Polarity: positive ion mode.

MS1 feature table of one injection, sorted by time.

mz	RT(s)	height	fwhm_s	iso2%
130.972	545	1.4e1	16	-
487.131	546	1.5e1	5	-
161.986	546	5.1e0	15	-
274.870	546	5.0e0	9	-
177.067	547	1.5e1	8	-
204.998	547	1.1e1	10	-
259.874	547	1.0e1	11	-
156.979	547	8.3e0	7	-
121.968	547	8.1e0	8	-
460.296	547	3.0e0	8	-
111.527	548	2.0e1	8	-
153.136	548	9.1e0	16	-
113.022	548	9.1e0	16	-
306.904	549	1.1e1	7	-
158.013	550	1.0e1	5	-
108.913	550	6.1e0	8	-
515.098	551	1.8e1	10	-
122.079	551	1.6e1	8	-
116.979	551	1.2e1	18	-
149.030	551	1.0e1	17	-
237.025	552	1.7e1	13	-
153.974	552	1.5e1	9	-
390.210	552	1.3e1	8	-
170.105	552	4.1e0	9	-
245.891	553	1.2e1	9	-
875.333	553	1.1e1	6	-
196.002	553	7.1e0	13	-
203.000	554	1.8e1	8	-
172.983	554	1.7e1	5	-
479.110	554	1.6e1	9	-
425.153	554	1.5e1	8	-
296.095	554	1.4e1	12	-
251.039	554	1.3e1	9	-
490.292	554	1.1e1	5	-
356.126	554	1.0e1	9	-
171.162	554	8.1e0	10	-
410.193	554	7.1e0	5	-
109.520	554	6.8e0	10	-
128.039	554	6.1e0	15	-
224.014	554	4.4e0	12	-
